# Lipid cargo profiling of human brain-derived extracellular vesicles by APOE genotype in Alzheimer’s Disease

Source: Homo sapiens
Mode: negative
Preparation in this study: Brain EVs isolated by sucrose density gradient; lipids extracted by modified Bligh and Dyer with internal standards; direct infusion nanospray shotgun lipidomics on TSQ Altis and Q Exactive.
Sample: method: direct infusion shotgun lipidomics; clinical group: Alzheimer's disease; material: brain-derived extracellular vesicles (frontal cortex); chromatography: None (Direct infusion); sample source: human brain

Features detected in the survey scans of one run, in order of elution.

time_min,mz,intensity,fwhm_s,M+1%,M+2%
0.03,723.518,6.3e4,40,-,-
0.04,867.524,4.5e4,3,-,-
0.04,795.521,4.0e4,2,-,-
0.04,896.496,3.8e4,3,-,-
0.05,661.549,5.5e4,7,-,-
0.05,687.609,4.6e4,7,-,-
0.05,805.524,4.4e4,4,-,-
0.05,901.631,4.2e4,3,-,-
0.06,763.526,5.6e4,4,-,-
0.06,724.531,3.8e4,4,-,-
0.07,859.532,7.1e4,10,-,-
0.07,922.659,4.9e4,5,-,-
0.08,808.529,7.6e4,30,-,-
0.08,764.559,7.0e4,40,-,-
0.08,608.287,4.9e4,5,-,-
0.09,877.676,5.6e4,6,-,-
0.09,674.369,5.1e4,5,-,-
0.09,560.331,4.6e4,4,-,-
0.09,870.553,4.3e4,4,-,-
0.10,812.511,6.4e4,18,-,-
0.10,694.476,6.1e4,7,-,-
0.10,877.630,5.8e4,10,-,-
0.10,892.647,5.4e4,11,-,-
0.10,670.593,5.3e4,4,-,-
0.10,861.664,4.3e4,12,-,-
0.10,826.313,3.4e4,7,-,-
0.10,681.580,7.3e4,30,-,-
0.10,898.547,5.6e4,10,-,-
0.10,763.513,4.5e4,6,-,-
0.10,561.110,3.3e4,6,-,-
0.11,676.384,5.4e4,6,-,-
0.11,868.609,4.7e4,7,-,-
0.11,838.526,4.4e4,7,-,-
0.11,606.380,4.3e4,6,-,-
0.12,974.791,7.0e4,35,-,-
0.12,688.268,6.9e4,37,-,-
0.12,871.520,4.9e4,9,-,-
0.12,602.531,4.2e4,5,-,-
0.12,817.506,3.9e4,6,-,-
0.12,955.542,3.6e4,5,-,-
0.13,624.955,4.5e4,4,-,-
0.14,558.595,6.7e4,20,-,-
0.14,659.521,4.9e4,6,-,-
0.14,735.481,4.7e4,8,-,-
0.14,744.331,4.3e4,5,-,-
0.14,828.505,4.3e4,3,-,-
0.14,710.974,3.9e4,4,-,-
0.15,800.509,5.6e4,10,-,-
0.15,678.364,4.6e4,9,-,-
0.15,645.121,4.0e4,4,-,-
0.16,652.394,7.3e4,14,-,-
0.16,899.533,6.0e4,8,-,-
0.16,659.244,5.6e4,25,-,-
0.16,872.531,4.9e4,4,-,-
0.16,822.636,4.3e4,3,-,-
0.16,724.530,3.9e4,5,-,-
0.16,728.527,3.9e4,4,-,-
0.16,834.489,3.6e4,10,-,-
0.17,798.565,5.7e4,8,-,-
0.17,725.478,5.5e4,23,-,-
0.17,965.563,5.5e4,44,-,-
0.17,807.505,5.0e4,9,-,-
0.17,740.539,4.8e4,14,-,-
0.17,914.507,4.6e4,18,-,-
0.17,927.510,4.5e4,13,-,-
0.17,804.541,6.3e4,13,-,-
0.17,740.446,5.4e4,22,-,-
0.17,912.571,4.1e4,3,-,-
0.18,853.511,5.9e4,14,68,-
0.18,664.385,4.6e4,6,-,-
0.19,874.611,6.1e4,40,-,-
0.19,892.932,5.3e4,3,-,-
0.19,856.500,4.7e4,16,-,-
0.19,870.552,4.4e4,8,-,-
0.20,850.526,7.9e4,40,53,-
0.20,881.522,7.9e4,12,-,-
0.20,866.522,7.1e4,39,-,-
0.20,947.516,6.2e4,18,-,-
0.20,873.681,5.9e4,12,-,-
0.20,664.349,5.5e4,3,-,-
0.20,850.667,5.4e4,17,-,-
0.20,726.947,4.7e4,3,-,-
0.20,578.347,4.2e4,3,-,-
0.21,734.264,7.9e4,31,-,-
0.21,643.556,6.4e4,38,-,-
0.21,756.520,5.6e4,56,-,-
0.21,809.315,5.2e4,15,-,-
0.21,687.609,5.2e4,6,-,-
0.21,799.534,5.1e4,19,-,-
0.21,620.358,5.1e4,12,-,-
0.21,916.524,5.1e4,14,-,-
0.21,871.519,4.8e4,3,-,-
0.21,678.400,4.7e4,5,-,-
0.21,638.369,4.6e4,6,-,-
0.21,562.316,4.6e4,8,-,-
0.21,636.389,4.3e4,7,-,-
0.22,651.951,5.9e4,7,-,-
0.22,574.958,5.5e4,9,-,-
0.22,701.948,3.9e4,5,-,-
0.23,568.958,4.8e4,5,-,-
